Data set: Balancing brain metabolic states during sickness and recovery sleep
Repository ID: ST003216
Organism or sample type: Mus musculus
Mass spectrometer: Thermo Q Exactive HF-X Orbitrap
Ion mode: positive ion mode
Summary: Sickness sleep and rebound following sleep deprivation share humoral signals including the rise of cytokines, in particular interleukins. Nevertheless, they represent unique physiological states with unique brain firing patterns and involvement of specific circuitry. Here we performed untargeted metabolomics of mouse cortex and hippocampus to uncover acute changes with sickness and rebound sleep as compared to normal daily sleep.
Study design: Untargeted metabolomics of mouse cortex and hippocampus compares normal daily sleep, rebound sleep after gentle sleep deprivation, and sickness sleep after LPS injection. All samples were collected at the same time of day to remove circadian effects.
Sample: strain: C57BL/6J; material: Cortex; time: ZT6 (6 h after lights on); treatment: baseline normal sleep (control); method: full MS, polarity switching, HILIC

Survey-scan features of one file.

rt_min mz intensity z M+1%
13.09 219.0009 3.1e5 - -
13.13 194.0845 4.2e6 - -
13.13 136.0617 2.8e6 - -
13.13 152.0706 1.6e6 1 8
13.15 86.0600 1.3e6 - -
13.17 128.1069 2.0e6 - -
13.19 98.9841 1.7e6 - -
13.19 176.9665 1.0e6 - -
13.20 352.9244 5.5e5 - -
13.20 232.1654 3.8e5 - -
13.22 199.9871 2.4e6 - -
13.22 128.1069 2.0e6 - -
13.24 176.9524 9.2e5 - -
13.24 212.0704 3.7e5 - -
13.24 193.9762 3.5e5 - -
13.26 352.8819 3.2e5 - -
13.28 904.7700 7.2e5 - -
13.34 135.1015 2.9e6 - -
13.34 171.1127 2.9e6 - -
13.35 176.9895 8.2e5 - -
13.37 122.0811 2.9e6 - -
13.37 130.0862 1.7e6 - -
13.39 194.0191 3.1e5 - -
13.41 124.0869 1.6e6 - -
13.41 176.9905 7.7e5 - -
13.43 212.0891 4.6e5 - -
13.45 130.0498 2.9e6 - -
13.47 84.0807 1.9e6 1 6
13.49 130.0862 4.7e6 1 5
13.49 176.9521 8.2e5 - -
13.49 194.0006 7.8e5 - -
13.49 850.9675 4.8e5 - -
13.49 212.0699 3.7e5 - -
13.49 193.9759 3.1e5 - -
13.50 499.0400 2.4e6 1 10
13.50 675.0037 9.7e5 1 8
13.50 507.0544 7.6e5 - -
13.50 323.0763 6.6e5 - -
13.52 155.1269 4.2e6 - -
13.52 114.0661 3.9e6 - -
13.52 124.0968 2.2e6 - -
13.52 137.1034 1.2e6 - -
13.52 90.0945 6.0e5 - -
13.54 122.0811 3.2e6 - -
13.56 176.9896 8.3e5 - -
13.58 212.1197 3.5e5 - -
13.58 352.9896 3.0e5 - -
13.60 212.0892 5.1e5 - -
13.62 176.9664 9.6e5 - -
13.62 176.9903 7.8e5 - -
13.62 176.9770 4.9e5 - -
13.62 193.9929 4.2e5 - -
13.64 135.1015 3.2e6 - -
13.64 98.9841 1.5e6 - -
13.65 260.1714 4.3e5 - -
13.67 130.0499 3.3e6 - -
13.67 130.5894 5.4e5 - -
13.67 122.0762 3.8e5 - -
13.69 158.9606 3.9e6 - -
13.69 352.9484 3.9e5 - -
13.69 212.0699 3.1e5 - -
13.71 592.8334 3.0e6 - -
13.71 768.7970 1.2e6 - -
13.71 274.9589 1.2e6 - -
13.71 609.8598 4.0e5 - -
13.73 114.0661 3.8e6 - -
13.73 433.8962 2.6e6 - -
13.73 944.7608 5.0e5 - -
13.75 175.1189 1.4e6 - -
13.77 128.1069 2.0e6 - -
13.77 193.9929 3.4e5 - -
13.77 193.9927 3.3e5 - -
13.79 417.8647 1.4e6 - -
13.79 434.8914 4.1e5 - -
13.79 593.8282 3.7e5 - -
13.82 176.9901 7.6e5 - -
13.84 513.8625 2.8e6 - -
13.84 160.0756 1.8e6 - -
13.84 689.8263 7.5e5 - -
13.84 672.7997 6.7e5 - -
13.84 212.1192 3.5e5 - -
13.84 496.8361 3.3e5 - -
13.86 354.9252 1.4e6 - -
13.86 213.0946 3.5e5 - -
13.88 176.9665 8.1e5 - -
13.88 848.7634 7.8e5 - -
13.92 177.1020 5.6e5 - -
13.93 132.1018 2.5e6 - -
13.93 128.1069 2.0e6 - -
13.93 176.9671 8.7e5 - -
13.93 130.0975 4.4e5 - -
13.95 104.0705 5.2e6 - -
13.95 276.1955 5.9e5 - -
13.97 194.0844 4.5e6 - -
13.97 114.0662 4.4e6 - -
13.97 135.1015 3.5e6 - -
13.97 136.0618 3.0e6 - -
13.97 124.0869 2.1e6 - -
13.97 136.0215 1.5e6 - -
13.97 184.1238 1.0e6 - -
13.97 116.0705 6.6e5 - -
13.97 176.1161 6.4e5 - -
13.97 184.1302 4.2e5 - -
13.97 212.0700 3.6e5 - -
13.97 119.0855 3.4e5 - -
13.99 122.0811 3.1e6 - -
13.99 158.0924 3.2e5 - -
14.01 104.0705 5.1e6 - -
14.03 176.9896 8.0e5 - -
14.03 212.1194 3.4e5 - -
14.03 352.9868 3.1e5 - -
14.05 194.0194 2.9e5 - -
14.07 352.9476 4.8e5 - -
14.07 212.1009 4.6e5 - -
14.07 194.0029 3.9e5 - -
14.08 98.9841 1.5e6 - -
14.08 176.9911 6.3e5 - -
14.12 352.8797 3.1e5 - -
14.16 176.9667 7.7e5 - -
14.18 176.9896 7.4e5 - -
14.20 176.9668 1.7e6 - -
14.20 352.9246 7.9e5 - -
14.20 212.0903 7.7e5 - -
14.20 193.9936 6.9e5 - -
14.22 147.0764 5.1e5 - -
14.23 194.0845 4.4e6 - -
14.23 132.1019 2.5e6 - -
14.23 128.1070 1.9e6 - -
14.23 124.0869 1.7e6 - -
14.23 212.0894 4.4e5 - -
14.25 352.9219 5.2e5 - -
14.27 904.7699 6.8e5 - -
14.29 104.0706 5.7e6 - -
14.29 135.1015 3.0e6 - -
14.29 122.0811 3.0e6 - -
14.31 176.9906 7.5e5 - -
14.31 352.9457 3.9e5 - -
14.31 119.0855 3.2e5 - -
14.31 194.0019 3.2e5 - -
14.33 176.9748 8.4e5 - -
14.35 178.9753 1.4e6 - -
14.37 98.9841 1.5e6 - -
14.37 212.0703 3.0e5 - -
14.38 152.1281 1.7e6 - -
14.40 114.0662 3.8e6 - -
14.42 136.0617 2.5e6 - -
14.44 122.0811 2.7e6 - -
14.48 132.1018 2.4e6 - -
14.50 217.9976 5.4e6 - -
14.50 176.9516 7.0e5 - -
14.50 352.9246 4.7e5 - -
14.52 176.9889 5.5e5 - -
14.53 104.0705 5.1e6 - -
14.53 130.0498 3.2e6 - -
14.53 195.1227 3.0e5 - -
14.55 128.1069 1.8e6 - -
14.59 122.0810 2.8e6 - -
14.65 98.9841 1.4e6 - -
14.67 176.9672 7.7e5 - -
14.68 135.1015 3.2e6 - -
14.70 176.9525 6.8e5 - -
14.70 176.9913 5.2e5 - -
14.70 212.0707 3.4e5 - -
14.76 176.9668 7.9e5 - -
14.76 176.9899 7.1e5 - -
14.78 98.9841 1.2e6 - -
14.78 352.9475 4.6e5 - -
14.80 194.0844 4.3e6 - -
14.80 135.1015 3.2e6 - -
14.82 128.1069 1.6e6 - -
14.82 212.0897 5.0e5 - -
14.85 124.0869 1.4e6 - -
14.89 552.8443 2.0e6 - -
14.91 130.0499 2.9e6 - -
14.91 98.9841 1.6e6 - -
14.91 176.9667 8.3e5 - -
14.91 352.9231 5.5e5 - -
14.91 254.9482 4.2e5 - -
14.91 193.9926 3.1e5 - -
14.93 212.0688 2.9e5 - -
14.95 136.0618 2.3e6 - -
14.95 212.0983 9.0e5 - -
14.95 194.0007 7.1e5 - -
14.95 212.1025 3.5e5 - -
14.98 111.0804 3.6e5 - -
15.02 122.0811 2.9e6 - -
15.02 124.0968 2.4e6 - -
15.02 152.1281 1.7e6 - -
15.04 104.0705 5.1e6 - -
15.06 194.0844 4.4e6 - -
15.06 171.1127 2.7e6 - -
15.08 124.0869 1.4e6 - -
15.08 173.0808 9.8e5 1 8
15.08 176.9532 5.8e5 - -
15.10 119.0855 3.3e5 - -
15.12 98.9841 1.5e6 - -
15.12 176.9670 9.1e5 - -
15.12 176.9747 6.7e5 - -
15.13 104.0705 4.6e6 - -
15.13 135.1015 3.2e6 - -
15.27 394.8909 8.8e5 - -
15.27 235.9662 5.8e5 - -
15.27 411.9174 4.3e5 - -
15.28 104.0705 4.7e6 - -
15.28 114.0662 3.9e6 - -
15.28 124.0869 1.4e6 - -
15.28 176.9908 5.9e5 - -
15.28 193.9926 3.3e5 - -
15.30 176.9526 6.3e5 - -
15.30 212.0706 3.2e5 - -
15.32 132.1018 2.2e6 - -
15.34 217.9976 5.2e6 - -
15.34 176.9894 6.2e5 - -
15.34 212.0896 4.0e5 - -
15.36 119.0854 3.1e5 - -
15.40 728.8063 8.7e5 - -
15.42 352.9478 4.2e5 - -
15.49 176.9669 7.5e5 - -
15.51 122.0811 3.1e6 - -
15.51 98.9841 1.4e6 - -
15.51 176.9534 4.6e5 - -
15.51 176.9509 4.2e5 - -
15.51 236.9377 3.4e5 - -
15.53 114.0662 4.3e6 - -
15.53 135.1015 3.5e6 - -
15.53 132.1018 2.9e6 - -
15.53 136.0617 2.6e6 - -
15.53 176.9756 1.0e6 - -
15.53 176.9897 7.5e5 - -
15.55 536.8843 6.2e5 - -
15.55 214.9270 4.5e5 - -
15.60 240.1420 3.5e5 - -
15.62 176.9756 7.6e5 - -
15.62 176.9911 5.5e5 - -
15.62 212.1009 5.1e5 - -
15.62 352.9478 4.1e5 - -
15.64 217.9976 5.1e6 - -
15.64 104.0705 4.8e6 - -
15.64 114.0662 3.9e6 - -
15.68 212.0984 6.3e5 - -
15.68 176.9765 4.1e5 - -
15.70 550.8803 4.1e6 1 6
15.70 726.8451 1.4e6 - -
15.70 902.8084 5.3e5 - -
15.70 574.8259 4.1e5 - -
15.72 924.7904 4.8e5 - -
15.72 212.1009 2.9e5 - -
15.73 572.8622 3.6e6 1 4
15.73 748.8265 1.2e6 - -
15.73 128.9534 1.1e6 - -
15.73 946.7723 3.7e5 - -
15.75 396.8986 5.9e6 1 3
15.75 594.8441 2.4e6 - -
15.75 770.8084 1.1e6 - -
15.75 792.7902 8.6e5 - -
15.75 116.0818 3.0e5 - -
15.77 418.8803 4.4e6 - -
15.77 616.8260 1.8e6 - -
15.77 638.8079 1.6e6 - -
15.77 836.7537 7.2e5 - -
15.77 814.7719 6.5e5 - -
15.79 440.8623 3.5e6 - -
15.79 462.8442 3.0e6 - -
15.79 682.7718 1.3e6 - -
15.79 660.7898 1.2e6 - -
15.79 858.7356 5.1e5 - -
15.79 704.7538 4.9e5 - -
15.79 202.9244 4.0e5 - -
15.79 880.7174 3.8e5 - -
15.79 902.6998 3.8e5 - -
15.81 264.8987 6.2e6 - -
15.81 130.0498 2.6e6 - -
15.81 484.8263 1.3e6 - -
15.81 546.8266 9.1e5 - -
15.81 506.8081 8.4e5 - -
15.81 568.8086 5.2e5 - -
15.81 630.8088 4.8e5 - -
15.81 766.7541 3.5e5 - -
15.81 674.7723 3.3e5 - -
15.81 652.7906 3.2e5 - -
15.83 286.8806 4.2e6 - -
15.83 326.8730 2.5e6 - -
15.83 348.8809 6.5e5 - -
15.83 410.8812 6.5e5 - -
15.83 590.7904 6.1e5 - -
15.83 494.8634 6.0e5 - -
15.83 578.8457 4.9e5 - -
15.83 454.8451 3.9e5 - -
15.83 612.7725 3.6e5 - -
15.83 696.7546 3.5e5 - -
15.85 392.8447 2.0e6 - -
15.85 432.8372 1.2e6 - -
15.85 560.8093 5.6e5 - -
15.85 498.8088 5.5e5 - -
15.85 538.8275 5.4e5 - -
15.85 684.8097 4.6e5 - -
15.85 516.8454 3.8e5 - -
15.85 600.8274 3.7e5 - -
15.85 622.8098 3.6e5 - -
15.85 476.8271 3.3e5 - -
15.85 432.8631 3.0e5 - -
15.87 666.7733 5.4e5 - -
15.87 647.8371 4.4e5 - -
15.87 644.7915 4.2e5 - -
15.87 582.7911 4.0e5 - -
15.87 688.7553 4.0e5 - -
15.87 538.8015 3.9e5 - -
15.87 768.7920 3.8e5 - -
15.87 604.7729 3.5e5 - -
15.87 472.8275 3.2e5 - -
15.87 790.7739 2.9e5 - -
15.89 234.0769 2.6e6 - -
15.89 706.7918 3.1e5 - -
15.90 261.9614 9.2e5 - -
15.90 212.0326 4.8e5 - -
15.90 282.9091 3.0e5 - -
15.92 711.8101 3.6e5 - -
15.92 700.8192 3.5e5 - -
15.92 811.8017 3.5e5 - -
15.94 466.8421 5.0e5 - -
15.94 601.8466 3.8e5 - -
15.94 581.8373 3.6e5 - -
15.94 727.8198 3.4e5 - -
15.94 541.8193 3.3e5 - -
15.96 548.8646 1.1e6 - -
15.96 530.8281 9.9e5 - -
15.96 716.8288 9.2e5 - -
15.96 570.8465 8.4e5 - -
15.96 654.8287 8.2e5 - -
15.96 614.8104 7.8e5 - -
15.96 800.8111 7.6e5 - -
15.96 370.8629 7.0e5 - -
15.96 610.8648 6.3e5 - -
15.96 676.8103 6.0e5 - -
15.96 663.8469 5.8e5 - -
15.96 621.8561 5.8e5 - -
15.96 674.8378 4.9e5 - -
15.96 579.8646 4.8e5 - -
15.96 393.8637 4.7e5 - -
15.96 705.8377 4.5e5 - -
15.96 643.8375 4.4e5 - -
15.96 157.0835 4.2e5 - -
15.96 612.8375 4.0e5 - -
15.96 884.7935 3.8e5 - -
15.96 778.8295 3.6e5 - -
15.96 497.8553 3.3e5 - -
15.96 360.8779 3.3e5 - -
15.96 492.8234 3.0e5 - -
15.96 239.0887 2.9e5 - -
15.98 274.9358 5.5e6 - -
15.98 296.9178 4.3e6 1 4
15.98 486.8383 3.9e6 1 5
15.98 106.9715 2.8e6 - -
15.98 358.9181 2.8e6 - -
15.98 212.9357 2.3e6 - -
15.98 380.8999 2.3e6 - -
15.98 526.8828 2.1e6 1 8
15.98 424.8638 1.9e6 - -
15.98 252.9280 1.6e6 - -
15.98 402.8819 1.6e6 - -
15.98 592.8025 1.3e6 - -
15.98 632.8467 1.2e6 1 13
15.98 486.8641 1.1e6 - -
15.98 464.8824 8.7e5 - -
15.98 508.8461 8.5e5 - -
15.98 592.8282 8.1e5 - -
15.98 738.8109 5.4e5 - -
15.98 698.7924 5.3e5 - -
15.98 435.8548 5.2e5 - -
15.98 720.7742 5.1e5 - -
15.98 590.8556 4.8e5 - -
15.98 685.8290 4.2e5 - -
15.98 758.8203 4.1e5 - -
15.98 822.7933 4.0e5 - -
15.98 658.8279 3.8e5 - -
15.98 769.8103 3.7e5 - -
15.98 519.8371 3.3e5 - -
15.98 326.8990 3.1e5 - -
15.98 696.8197 3.1e5 - -
15.98 906.7755 2.9e5 - -
16.00 318.8998 4.4e6 1 4
16.00 208.9384 3.2e6 - -
16.00 552.8100 3.2e6 1 5
16.00 105.0423 2.8e6 - -
16.00 658.7741 1.2e6 - -
16.00 636.7922 8.9e5 - -
16.00 358.8921 5.3e5 - -
16.00 694.8470 5.1e5 - -
16.00 698.7670 5.0e5 - -
16.00 147.9980 4.2e5 - -
16.00 539.8463 3.7e5 - -
16.00 669.8192 3.2e5 - -
16.00 537.8736 2.9e5 - -
16.02 184.9199 2.1e6 - -
16.02 128.9420 1.6e6 - -
16.02 78.9556 1.3e6 - -
16.02 442.9003 7.4e5 - -
16.02 314.9023 4.8e5 - -
16.03 128.9507 1.3e6 - -
16.05 128.9650 1.4e6 - -
